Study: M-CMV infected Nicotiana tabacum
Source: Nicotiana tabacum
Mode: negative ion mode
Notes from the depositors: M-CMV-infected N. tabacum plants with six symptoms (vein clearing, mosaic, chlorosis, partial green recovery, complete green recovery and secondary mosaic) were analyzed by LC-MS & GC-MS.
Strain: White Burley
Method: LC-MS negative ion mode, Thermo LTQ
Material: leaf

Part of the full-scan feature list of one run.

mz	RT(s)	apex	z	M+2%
864.4	266	1.8e3	1	-
645.4	266	1.7e3	1	-
819.4	266	1.6e3	-	-
863.4	266	1.6e3	-	-
206.3	266	1.5e3	-	-
535.3	266	1.2e3	-	-
373.2	266	1.2e3	-	-
607.2	266	1.2e3	-	-
417.2	266	9.4e2	-	-
425.0	266	8.6e2	-	-
847.3	266	2.0e3	1	-
799.4	266	1.8e3	-	-
841.3	266	1.3e3	1	-
853.3	266	1.1e3	1	-
452.8	266	1.1e3	-	-
345.3	266	9.0e2	-	-
479.4	266	7.5e2	-	-
715.1	267	3.4e3	1	25
567.0	267	1.6e3	-	-
195.0	267	1.5e3	-	-
627.4	267	9.7e2	-	-
317.3	267	7.3e2	-	-
569.0	267	3.7e3	1	-
715.3	267	3.3e3	1	26
309.3	267	2.6e3	-	-
531.5	267	2.0e3	-	-
264.5	267	1.8e3	-	-
517.5	267	1.6e3	-	-
835.4	267	1.6e3	-	-
540.9	267	9.9e2	-	-
620.0	267	9.3e2	-	-
465.3	267	9.3e2	-	-
454.5	267	8.1e2	-	-
660.4	268	1.7e3	-	-
721.3	268	8.5e2	-	-
687.5	268	8.5e2	-	-
362.3	268	8.5e2	-	-
849.4	268	7.4e2	1	-
521.4	268	4.4e3	1	-
483.0	268	3.6e3	1	-
353.3	268	3.2e3	1	21
236.9	268	1.7e3	-	-
589.2	268	9.3e2	-	-
267.2	268	9.1e2	-	-
688.6	268	8.9e2	-	-
471.3	268	8.8e2	-	-
326.4	268	8.1e2	-	-
667.6	268	7.8e2	-	-
725.5	269	1.5e3	-	-
403.2	269	1.1e3	-	-
301.2	269	1.1e3	-	-
678.9	269	8.2e2	-	-
641.7	269	7.5e2	-	-
395.1	269	1.6e3	-	-
833.4	269	1.5e3	-	-
582.5	269	1.3e3	1	-
482.3	269	1.1e3	-	-
586.6	269	1.0e3	-	-
96.1	269	9.8e2	-	-
390.3	269	9.8e2	-	-
206.1	269	9.0e2	-	-
524.7	269	8.4e2	-	-
305.2	270	2.0e3	-	-
837.6	270	1.0e3	-	-
364.5	270	8.7e2	-	-
643.9	270	8.6e2	-	-
619.6	270	8.1e2	-	-
571.0	270	2.3e3	1	-
272.8	270	1.7e3	-	-
629.1	270	1.7e3	-	-
206.3	270	1.4e3	-	-
707.1	270	1.1e3	-	-
886.8	270	9.7e2	1	-
303.3	270	8.2e2	-	-
573.3	270	7.9e2	-	-
537.4	271	1.7e3	1	-
630.2	271	1.3e3	-	-
801.4	271	1.1e3	-	-
824.5	271	9.0e2	-	-
851.5	271	3.6e3	1	-
713.1	271	1.1e3	-	-
585.0	271	8.7e2	-	-
479.8	271	8.5e2	-	-
626.8	271	7.5e2	-	-
443.4	271	7.4e2	-	-
409.2	272	4.4e3	-	-
621.3	272	2.4e3	1	23
643.4	272	1.5e3	-	-
846.4	272	1.0e3	-	-
478.4	272	9.4e2	-	-
477.3	272	9.1e2	-	-
773.2	272	8.4e2	-	-
368.8	272	7.7e2	-	-
738.6	272	7.4e2	-	-
846.0	272	1.4e3	-	-
547.0	272	1.2e3	-	-
252.1	272	8.2e2	-	-
314.5	272	8.1e2	-	-
372.4	272	8.1e2	-	-
728.3	272	7.5e2	-	-
489.0	273	1.5e3	-	-
232.1	273	1.0e3	-	-
291.1	273	7.6e2	-	-
644.7	273	7.5e2	-	-
309.3	273	3.4e3	-	-
357.3	273	1.7e3	-	-
285.2	273	1.1e3	-	-
416.7	273	9.1e2	-	-
307.2	274	2.6e3	-	-
771.5	274	1.9e3	1	-
263.2	274	1.3e3	-	-
577.3	274	1.3e3	-	-
713.4	274	1.0e3	-	-
361.2	274	8.5e2	-	-
391.1	274	8.0e2	-	-
659.4	274	7.4e2	-	-
519.5	274	2.9e3	1	-
144.2	274	2.6e3	-	-
247.0	274	1.0e3	-	-
327.3	275	2.9e3	-	-
568.3	275	1.9e3	-	-
355.2	275	1.6e3	-	-
481.4	275	1.1e3	-	-
317.6	275	1.0e3	-	-
714.5	275	8.6e2	-	-
447.5	275	7.9e2	-	-
588.8	275	7.6e2	-	-
965.3	275	1.6e3	1	-
807.8	275	1.6e3	-	-
386.7	275	1.0e3	-	-
561.3	275	9.9e2	-	-
296.4	275	8.0e2	-	-
625.0	275	7.4e2	-	-
305.1	276	2.1e3	-	-
453.4	276	1.4e3	-	-
436.9	276	1.1e3	-	-
96.1	276	9.3e2	-	-
690.6	276	8.8e2	-	-
440.1	276	8.1e2	-	-
348.4	276	7.8e2	-	-
402.3	276	7.5e2	-	-
673.2	276	2.2e3	-	-
370.3	276	8.5e2	-	-
685.6	276	7.5e2	-	-
308.5	276	2.0e3	-	-
688.7	276	8.7e2	-	-
461.1	276	7.3e2	-	-
539.4	277	3.3e3	1	-
307.2	277	3.1e3	-	-
111.1	277	2.7e3	-	-
341.2	277	1.6e3	1	-
567.0	277	1.5e3	-	-
535.0	277	1.0e3	-	-
691.2	277	2.4e3	1	-
433.3	277	1.4e3	-	-
525.3	277	9.2e2	-	-
773.4	277	9.1e2	-	-
579.4	278	4.2e3	1	19
212.1	278	1.4e3	-	-
601.4	278	7.6e2	-	-
583.1	278	6.0e3	1	-
355.4	278	1.5e3	-	-
289.1	278	1.3e3	-	-
359.4	278	1.2e3	-	-
440.7	278	1.2e3	-	-
605.1	278	1.1e3	1	-
753.4	278	9.6e2	-	-
695.6	278	8.6e2	-	-
582.3	278	8.5e2	-	-
399.1	279	2.3e3	1	-
197.1	279	2.2e3	-	-
356.7	279	2.0e3	-	-
264.9	279	1.3e3	-	-
644.5	279	1.1e3	-	-
642.4	279	8.8e2	-	-
663.5	279	8.2e2	-	-
360.6	279	7.8e2	-	-
689.2	279	7.6e2	-	-
228.3	279	2.1e3	-	-
835.3	279	2.0e3	1	-
389.1	279	1.7e3	-	-
323.1	279	1.7e3	-	-
405.1	279	1.6e3	-	-
569.5	279	1.2e3	-	-
361.3	279	8.9e2	-	-
673.0	279	8.8e2	-	-
421.1	279	8.7e2	-	-
340.6	279	8.1e2	-	-
489.2	280	3.2e3	1	-
220.6	280	1.4e3	-	-
704.9	280	1.1e3	-	-
807.5	280	9.0e2	-	-
851.4	280	8.2e2	-	-
775.2	280	1.9e3	-	-
277.2	280	1.3e3	-	-
345.1	280	1.1e3	-	-
370.6	280	9.5e2	-	-
655.6	280	8.2e2	-	-
575.4	280	7.6e2	-	-
715.1	281	2.6e3	1	-
